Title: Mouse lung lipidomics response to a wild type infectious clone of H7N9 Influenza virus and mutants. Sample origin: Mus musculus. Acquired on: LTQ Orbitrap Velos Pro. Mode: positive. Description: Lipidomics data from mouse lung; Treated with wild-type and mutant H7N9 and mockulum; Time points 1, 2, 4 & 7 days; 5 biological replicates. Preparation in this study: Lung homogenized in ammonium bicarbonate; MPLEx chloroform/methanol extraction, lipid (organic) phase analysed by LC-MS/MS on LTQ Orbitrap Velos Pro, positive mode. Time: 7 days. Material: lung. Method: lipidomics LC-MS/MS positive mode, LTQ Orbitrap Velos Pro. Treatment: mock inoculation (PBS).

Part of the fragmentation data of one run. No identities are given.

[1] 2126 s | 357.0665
- very strong, above 50% of base peak: 357.0682 / 287.0071
- strong, 15-50%: 285.0100
- medium, 4-15%: 286.0107 / 268.9964
- weak, below 4%: 270.9760

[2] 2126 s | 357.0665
- very strong, above 50% of base peak: 268.9409
- strong, 15-50%: 266.9707 / 267.8843 / 245.1353
- medium, 4-15%: 341.0884 / 115.0430 / 339.1931 / 287.0298

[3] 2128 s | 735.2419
- very strong, above 50% of base peak: 184.0118 / 672.1880 / 432.0969
- strong, 15-50%: 448.0887 / 449.0802 / 450.1026 / 433.1562 / 434.1356 / 373.0748 / 374.1448 / 431.1855 / 447.0468 / 372.1135 / 656.3092
- medium, 4-15%: 358.0976 / 359.0832 / 356.9761 / 356.0484 / 185.0787 / 446.1642 / 225.0471 / 371.2305 / 375.1331 / 671.2601 / 376.0990 / 430.1027 / 226.0520 / 360.0936 / 207.8889 / 224.1180 / 222.9472 / 282.0096 / 297.2075 / 299.2147 / 298.0349 / 466.2610

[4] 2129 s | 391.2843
- very strong, above 50% of base peak: 148.9485 / 279.0733
- strong, 15-50%: 113.0338 / 167.0318 / 261.0831
- medium, 4-15%: 373.2793

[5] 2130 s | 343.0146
- very strong, above 50% of base peak: 343.0160
- strong, 15-50%: 326.9844
- medium, 4-15%: 325.9870

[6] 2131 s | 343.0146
- very strong, above 50% of base peak: 327.0496
- strong, 15-50%: 328.1095 / 325.2206 / 297.1660 / 326.0070 / 298.3117
- medium, 4-15%: 283.2176 / 255.1902 / 307.2232 / 285.0779 / 231.1041 / 301.2347 / 267.2172 / 123.1153 / 269.1255 / 119.1488 / 308.2380 / 286.3345

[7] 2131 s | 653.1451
- very strong, above 50% of base peak: 637.2068 / 415.1179
- strong, 15-50%: 635.4586 / 355.0468 / 447.2129 / 597.2020 / 636.5753
- medium, 4-15%: 468.3688 / 634.6860 / 590.7323 / 281.1474 / 549.1014 / 593.2657 / 607.8344 / 429.1266 / 446.2452 / 391.0753 / 341.0177 / 431.1668 / 617.3126 / 342.3718 / 475.1052 / 369.3138 / 353.1661 / 555.5654 / 589.4385 / 595.2426 / 577.6001 / 608.7899 / 541.3084 / 594.4191 / 397.3293 / 467.4388 / 641.8933 / 521.5045 / 533.4279

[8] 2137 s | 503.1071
- very strong, above 50% of base peak: 149.0449 / 299.0621 / 281.0516
- strong, 15-50%: 344.9767 / 415.0371 / 359.0286 / 167.0554 / 221.0845
- medium, 4-15%: 239.0945 / 341.0171 / 326.9663 / 147.0653

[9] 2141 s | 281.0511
- very strong, above 50% of base peak: 263.1844
- strong, 15-50%: 245.1644
- medium, 4-15%: 221.1181 / 239.1093 / 264.2617 / 223.0672 / 207.1127 / 235.2043 / 179.1443 / 111.0504 / 253.0905 / 105.0751 / 203.1876 / 195.2383

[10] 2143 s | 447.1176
- very strong, above 50% of base peak: 361.0265 / 343.0155
- strong, 15-50%: 149.0451 / 359.0270
- medium, 4-15%: 341.0166 / 431.0883 / 149.0228 / 360.0281 / 342.0230 / 219.1758

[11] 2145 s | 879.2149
- very strong, above 50% of base peak: 791.4841 / 792.5608 / 619.5471
- strong, 15-50%: 693.5734 / 861.6125 / 694.6527
- medium, 4-15%: 862.7039 / 819.5662 / 574.5919 / 818.8007 / 782.4684 / 805.3959 / 594.1516 / 502.4107 / 529.6396 / 282.9887 / 627.4510 / 846.5272 / 834.4978 / 597.7438 / 754.7025 / 748.5167 / 573.5247 / 800.3835 / 845.7476 / 804.5004 / 504.3362 / 860.0400 / 623.3954 / 844.0421 / 485.3382 / 678.5482 / 575.3838 / 278.9316 / 749.6294 / 625.3005

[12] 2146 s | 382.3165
- very strong, above 50% of base peak: 103.0756
- strong, 15-50%: 382.3190
